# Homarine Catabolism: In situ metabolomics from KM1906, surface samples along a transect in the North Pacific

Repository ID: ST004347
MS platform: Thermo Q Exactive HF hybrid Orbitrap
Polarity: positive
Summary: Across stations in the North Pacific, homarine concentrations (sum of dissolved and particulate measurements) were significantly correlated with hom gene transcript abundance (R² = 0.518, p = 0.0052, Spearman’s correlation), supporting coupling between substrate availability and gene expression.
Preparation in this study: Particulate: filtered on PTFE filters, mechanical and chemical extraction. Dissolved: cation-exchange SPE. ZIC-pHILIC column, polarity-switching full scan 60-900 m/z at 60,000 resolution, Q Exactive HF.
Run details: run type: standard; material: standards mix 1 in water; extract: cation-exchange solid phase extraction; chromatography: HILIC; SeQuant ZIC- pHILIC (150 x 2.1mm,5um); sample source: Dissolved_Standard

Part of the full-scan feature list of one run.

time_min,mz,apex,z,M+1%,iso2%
9.75,266.100,2.7e4,-,-,-
9.76,354.116,1.1e5,-,-,-
9.76,77.039,4.2e4,-,-,-
9.76,107.967,2.8e4,-,-,-
9.79,347.014,8.1e4,-,-,-
9.79,236.073,7.5e4,-,-,-
9.79,533.048,5.2e4,-,-,-
9.79,252.108,4.7e4,-,-,-
9.79,215.049,4.5e4,-,-,-
9.79,101.071,4.3e4,-,-,-
9.79,103.039,4.3e4,-,-,-
9.79,474.894,3.7e4,-,-,-
9.81,409.017,6.3e4,-,-,-
9.81,354.025,4.5e4,-,-,-
9.81,244.118,4.4e4,-,-,-
9.81,430.999,3.6e4,-,-,-
9.81,278.018,3.6e4,-,-,-
9.81,84.057,3.4e4,-,-,-
9.81,87.056,2.5e4,-,-,-
9.82,146.577,6.6e4,-,-,-
9.82,161.578,3.7e4,-,-,-
9.84,235.081,8.0e4,-,-,-
9.84,60.058,5.1e4,-,-,-
9.84,150.027,4.6e4,-,-,-
9.85,224.997,9.1e4,-,-,-
9.85,223.097,6.7e4,-,-,-
9.85,336.326,5.2e4,-,-,-
9.85,199.054,4.8e4,-,-,-
9.85,213.094,3.2e4,-,-,-
9.87,60.082,7.5e4,-,-,-
9.87,210.059,7.5e4,-,-,-
9.87,383.042,5.6e4,-,-,-
9.87,354.099,3.8e4,-,-,-
9.88,292.014,9.4e4,-,-,-
9.88,181.033,8.1e4,-,-,-
9.88,496.086,7.5e4,-,-,-
9.88,540.050,6.5e4,-,-,-
9.88,101.108,5.9e4,-,-,-
9.88,93.022,5.5e4,-,-,-
9.88,308.980,4.8e4,-,-,-
